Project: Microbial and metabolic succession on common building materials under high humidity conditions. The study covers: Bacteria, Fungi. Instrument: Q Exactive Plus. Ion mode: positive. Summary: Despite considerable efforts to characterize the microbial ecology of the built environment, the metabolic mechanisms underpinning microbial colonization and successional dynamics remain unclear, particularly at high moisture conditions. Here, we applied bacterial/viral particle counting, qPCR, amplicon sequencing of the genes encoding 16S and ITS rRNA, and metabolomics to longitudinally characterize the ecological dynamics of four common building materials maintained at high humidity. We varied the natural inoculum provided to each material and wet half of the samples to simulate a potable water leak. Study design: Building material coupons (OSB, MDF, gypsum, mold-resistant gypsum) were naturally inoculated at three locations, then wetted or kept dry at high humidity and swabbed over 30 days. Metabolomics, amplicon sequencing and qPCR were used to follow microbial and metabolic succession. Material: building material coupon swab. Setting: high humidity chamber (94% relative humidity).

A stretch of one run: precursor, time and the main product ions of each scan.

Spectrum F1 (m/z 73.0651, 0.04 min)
73.065 (999) 63.116 (78) 62.734 (82) 55.055 (354) 52.621 (87) 51.754 (75)

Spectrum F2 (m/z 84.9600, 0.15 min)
84.960 (161) 67.055 (155) 67.017 (138) 63.914 (52) 56.965 (999)

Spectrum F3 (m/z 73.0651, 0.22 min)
73.065 (999) 69.289 (67) 68.585 (74) 57.753 (59) 56.050 (68) 55.055 (103) 53.931 (57)

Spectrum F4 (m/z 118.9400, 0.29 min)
118.943 (26) 102.013 (154) 100.113 (49) 97.008 (138) 92.058 (23) 91.054 (999) 90.948 (95) 78.997 (197) 73.065 (24) 72.938 (133) 58.066 (108) 56.943 (21)

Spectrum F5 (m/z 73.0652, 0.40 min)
73.065 (999) 71.531 (113) 56.050 (197) 55.055 (270)

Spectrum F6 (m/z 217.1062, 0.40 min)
217.105 (771) 199.096 (35) 176.984 (106) 173.080 (751) 155.070 (854) 111.117 (704) 111.044 (410) 101.060 (113) 89.060 (166) 84.960 (34) 83.086 (42) 83.049 (138) 73.065 (35) 71.086 (39) 69.070 (999) 67.055 (34) 57.070 (38) 55.055 (98)

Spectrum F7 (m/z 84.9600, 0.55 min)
84.960 (147) 67.055 (92) 67.017 (113) 63.957 (52) 56.965 (999)

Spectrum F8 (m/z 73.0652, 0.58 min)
73.065 (999) 56.050 (97) 55.055 (168) 51.753 (60)

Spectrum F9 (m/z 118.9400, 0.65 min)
102.013 (188) 100.112 (32) 97.008 (117) 92.058 (28) 91.055 (999) 90.948 (81) 78.998 (181) 72.938 (123) 60.987 (32) 59.073 (28) 58.066 (117) 56.965 (31)

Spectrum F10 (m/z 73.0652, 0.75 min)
73.065 (999) 71.190 (64) 63.715 (63) 59.689 (60) 59.293 (58) 58.042 (58) 56.966 (91) 56.050 (93) 55.055 (294) 53.640 (47)

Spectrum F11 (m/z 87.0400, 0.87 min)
70.066 (666) 67.016 (57) 58.065 (61) 56.965 (999)

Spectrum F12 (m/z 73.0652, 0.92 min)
73.065 (999) 63.075 (70) 60.482 (65) 56.050 (146) 55.244 (60) 55.164 (60) 55.055 (296)

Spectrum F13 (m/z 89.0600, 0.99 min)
89.060 (39) 72.081 (203) 72.045 (999) 61.029 (142) 56.965 (225)

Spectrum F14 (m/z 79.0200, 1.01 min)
79.022 (995) 76.515 (76) 72.918 (75) 71.605 (64) 67.510 (172) 64.151 (68) 63.998 (629) 61.011 (171) 56.965 (999) 52.987 (63) 51.498 (63)

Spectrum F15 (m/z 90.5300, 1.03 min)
88.023 (35) 84.960 (33) 82.014 (94) 80.035 (98) 79.018 (45) 73.084 (27) 72.938 (730) 72.081 (333) 72.045 (43) 71.030 (381) 70.066 (24) 65.039 (48) 62.061 (21) 60.958 (55) 56.965 (999)

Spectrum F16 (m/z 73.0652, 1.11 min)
73.065 (874) 70.761 (126) 57.070 (114) 56.965 (999) 55.055 (224) 53.420 (139) 52.884 (111)

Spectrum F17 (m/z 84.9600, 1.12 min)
84.960 (361) 71.029 (43) 67.055 (38) 56.965 (999)

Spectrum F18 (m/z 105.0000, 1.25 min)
86.993 (212) 68.983 (238) 68.884 (34) 61.084 (136) 60.081 (999) 58.066 (63)

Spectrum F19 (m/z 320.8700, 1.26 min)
302.074 (24) 256.930 (25) 253.045 (30) 237.082 (86) 236.079 (648) 235.057 (22) 191.077 (91) 162.043 (63) 149.010 (120) 122.924 (999) 104.107 (27) 84.911 (31) 70.066 (26)

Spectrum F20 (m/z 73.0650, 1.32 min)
67.055 (146) 66.907 (70) 59.074 (109) 58.066 (999) 56.965 (419) 56.050 (98)

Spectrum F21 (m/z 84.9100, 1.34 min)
84.912 (999) 71.073 (93) 69.034 (28) 56.965 (34) 56.050 (12)

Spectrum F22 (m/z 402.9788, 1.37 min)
378.840 (32) 252.032 (43) 251.053 (48) 251.030 (999) 236.079 (535) 235.056 (846) 219.083 (34) 214.962 (51) 209.009 (54) 207.049 (35) 190.998 (37) 181.962 (56) 175.119 (53) 165.967 (125) 162.043 (40) 149.011 (96) 129.103 (31) 104.107 (35)

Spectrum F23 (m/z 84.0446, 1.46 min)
84.045 (999) 56.050 (279)

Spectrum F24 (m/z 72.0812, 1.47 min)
72.081 (999) 57.058 (296) 56.050 (79) 55.055 (558) 53.039 (45)

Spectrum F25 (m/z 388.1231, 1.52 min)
207.047 (31) 206.070 (92) 206.045 (911) 205.068 (999) 184.063 (57) 146.972 (43) 119.089 (23) 118.086 (109) 86.097 (22)

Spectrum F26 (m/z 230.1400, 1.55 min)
230.138 (667) 187.109 (55) 186.105 (981) 171.065 (282) 144.101 (25) 128.036 (27) 127.032 (999) 86.032 (25) 85.029 (961) 70.066 (24) 69.034 (31) 60.081 (420)

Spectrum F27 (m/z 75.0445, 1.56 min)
75.044 (223) 73.306 (34) 62.695 (41) 61.907 (26) 61.602 (28) 58.066 (68) 57.034 (999) 56.965 (60)

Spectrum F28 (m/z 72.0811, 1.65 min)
72.081 (999) 57.058 (286) 56.050 (99) 55.055 (682) 53.039 (35)

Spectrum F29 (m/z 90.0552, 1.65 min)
90.055 (999) 72.081 (467) 65.039 (47) 63.083 (39) 61.029 (64)

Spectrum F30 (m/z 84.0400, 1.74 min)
67.055 (87) 57.034 (97) 56.050 (999)

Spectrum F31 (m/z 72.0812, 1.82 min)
72.081 (999) 64.655 (38) 58.992 (35) 57.058 (244) 56.050 (83) 55.055 (580) 50.924 (35) 50.785 (34)

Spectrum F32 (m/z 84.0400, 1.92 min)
67.055 (90) 57.034 (89) 56.965 (40) 56.050 (999)

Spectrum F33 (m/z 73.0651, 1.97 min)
73.065 (999) 65.837 (204) 56.244 (202) 56.050 (347) 55.055 (278) 54.884 (187)

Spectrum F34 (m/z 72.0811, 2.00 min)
72.081 (999) 63.681 (24) 57.058 (291) 56.050 (31) 55.055 (594) 55.018 (31) 53.415 (23) 52.980 (21) 51.491 (24) 50.638 (22)

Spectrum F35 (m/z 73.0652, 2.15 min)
73.065 (999) 61.039 (84) 60.832 (91) 57.034 (156) 56.050 (587) 55.055 (619) 55.018 (107) 53.996 (90) 51.698 (111) 51.024 (106)

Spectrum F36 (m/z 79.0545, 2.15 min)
79.055 (999) 77.039 (230) 68.985 (103) 65.389 (87) 64.148 (83) 63.998 (672) 56.965 (468) 50.638 (115)

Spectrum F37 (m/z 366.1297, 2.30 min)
201.052 (75) 167.090 (24) 166.086 (630) 137.046 (57) 136.075 (39) 131.049 (43) 130.049 (23) 127.015 (259) 121.084 (48) 120.081 (999) 98.984 (382) 86.097 (20)

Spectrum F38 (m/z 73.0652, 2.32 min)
73.065 (999) 68.263 (68) 67.908 (74) 67.142 (90) 66.855 (67) 57.034 (99) 56.050 (517) 55.055 (354) 50.669 (71)

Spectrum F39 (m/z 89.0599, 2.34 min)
89.060 (91) 72.081 (250) 72.045 (999) 61.029 (365) 56.965 (50)

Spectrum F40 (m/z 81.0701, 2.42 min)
81.070 (999) 79.055 (817) 53.039 (153)

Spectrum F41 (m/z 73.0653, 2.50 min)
73.065 (999) 63.968 (104) 61.775 (99) 56.050 (198) 55.055 (265)

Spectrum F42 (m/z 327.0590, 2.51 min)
201.052 (128) 127.015 (597) 98.984 (999)

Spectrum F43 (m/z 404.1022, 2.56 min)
223.033 (231) 203.056 (115) 201.051 (148) 188.070 (94) 129.019 (207) 128.019 (33) 127.015 (690) 100.988 (235) 98.984 (999)

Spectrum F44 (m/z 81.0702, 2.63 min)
81.070 (999) 79.055 (633) 67.923 (39) 53.039 (89)

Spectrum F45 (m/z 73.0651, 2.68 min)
73.065 (999) 68.664 (66) 60.821 (71) 59.433 (58) 57.296 (56) 57.034 (109) 56.966 (88) 56.050 (423) 55.055 (472) 50.905 (60)

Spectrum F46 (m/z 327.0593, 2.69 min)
201.052 (115) 127.015 (549) 98.984 (999)

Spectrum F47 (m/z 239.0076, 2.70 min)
221.153 (34) 220.097 (154) 211.942 (32) 193.930 (183) 188.925 (37) 170.915 (64) 163.075 (789) 149.059 (36) 149.023 (118) 119.086 (36) 114.092 (45) 105.034 (999) 103.076 (37) 95.050 (31) 91.055 (47) 89.060 (31) 79.918 (30) 59.050 (363)

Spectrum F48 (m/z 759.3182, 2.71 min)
570.206 (229) 552.200 (107) 495.176 (67) 455.745 (71) 426.155 (763) 398.163 (105) 369.134 (999) 341.139 (196) 271.126 (51) 113.934 (43) 100.912 (44) 90.022 (40) 86.992 (36) 86.060 (106)

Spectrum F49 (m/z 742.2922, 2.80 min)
570.207 (86) 552.195 (105) 426.157 (522) 397.132 (82) 382.801 (75) 369.135 (999) 366.111 (84) 341.138 (446) 340.120 (76) 334.675 (76) 288.790 (76) 223.033 (82) 176.228 (66) 133.055 (61) 115.136 (56) 86.061 (121)

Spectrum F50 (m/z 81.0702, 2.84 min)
81.070 (999) 79.055 (757) 53.039 (145)

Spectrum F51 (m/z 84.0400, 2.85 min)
67.055 (104) 57.034 (145) 56.965 (96) 56.050 (999)

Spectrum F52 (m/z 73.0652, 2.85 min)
73.065 (999) 56.965 (115) 56.050 (426) 55.055 (427) 51.663 (83)

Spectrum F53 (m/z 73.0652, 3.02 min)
73.065 (999) 62.418 (64) 56.965 (134) 56.050 (175) 55.055 (153) 53.061 (67)

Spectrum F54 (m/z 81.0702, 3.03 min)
81.070 (999) 79.055 (589) 53.039 (83)

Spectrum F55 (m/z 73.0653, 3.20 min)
73.065 (999) 64.885 (52) 60.471 (51) 57.466 (52) 56.966 (54) 56.050 (128) 55.055 (332) 50.806 (46)

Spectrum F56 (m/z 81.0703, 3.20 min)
81.070 (999) 79.055 (598) 56.965 (48)

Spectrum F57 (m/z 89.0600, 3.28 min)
89.060 (49) 72.081 (170) 72.045 (999) 61.029 (337) 56.965 (209)

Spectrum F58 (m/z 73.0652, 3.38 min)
73.065 (999) 63.997 (84) 56.965 (79) 56.050 (370) 55.166 (74) 55.055 (407) 51.624 (67)

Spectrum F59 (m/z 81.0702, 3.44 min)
81.070 (999) 79.055 (704) 66.047 (46) 53.039 (75)

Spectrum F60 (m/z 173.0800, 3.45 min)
173.079 (999) 155.070 (479) 137.059 (671) 132.003 (108) 127.075 (457) 117.070 (213) 111.080 (125) 111.044 (268) 109.101 (542) 109.065 (571) 98.984 (320) 97.065 (95) 95.086 (374) 95.049 (113) 93.070 (211) 85.065 (118) 81.070 (528) 67.055 (510)

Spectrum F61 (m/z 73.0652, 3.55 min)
73.065 (999) 59.538 (59) 56.050 (88) 55.055 (147) 53.975 (57)

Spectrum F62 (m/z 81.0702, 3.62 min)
81.070 (999) 79.055 (610) 65.081 (44) 53.039 (52)

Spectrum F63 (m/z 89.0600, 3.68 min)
89.060 (68) 72.081 (244) 72.045 (999) 61.029 (142) 56.965 (102)

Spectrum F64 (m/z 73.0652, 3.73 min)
73.065 (999) 58.730 (63) 56.965 (79) 56.050 (407) 55.055 (460) 51.488 (85)

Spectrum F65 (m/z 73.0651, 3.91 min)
73.065 (999) 62.678 (46) 57.034 (64) 56.965 (100) 56.050 (258) 55.055 (277) 53.560 (44)

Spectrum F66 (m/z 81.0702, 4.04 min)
81.070 (999) 79.054 (770) 53.039 (93)

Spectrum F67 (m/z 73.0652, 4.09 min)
73.065 (999) 57.666 (77) 56.965 (99) 56.050 (181) 55.055 (159)

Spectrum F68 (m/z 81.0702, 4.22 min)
81.070 (999) 79.055 (801) 61.909 (46) 60.078 (49) 53.039 (42) 51.923 (50)

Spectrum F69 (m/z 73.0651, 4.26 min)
73.065 (999) 67.932 (90) 61.907 (102) 57.647 (99) 56.965 (141) 56.050 (102) 55.055 (220)

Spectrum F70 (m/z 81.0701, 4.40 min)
81.070 (999) 79.055 (647) 53.039 (119)

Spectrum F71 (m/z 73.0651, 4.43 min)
73.065 (999) 65.441 (104) 56.885 (104) 56.050 (143) 55.055 (202) 51.241 (94)

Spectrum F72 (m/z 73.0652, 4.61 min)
73.065 (999) 66.068 (89) 61.069 (95) 57.034 (107) 56.965 (133) 56.050 (103) 55.055 (184) 53.003 (92)

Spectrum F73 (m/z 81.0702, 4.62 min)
81.070 (999) 79.055 (615) 53.039 (71)

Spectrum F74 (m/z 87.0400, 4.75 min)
70.066 (590) 69.034 (264) 59.050 (112) 56.965 (999)
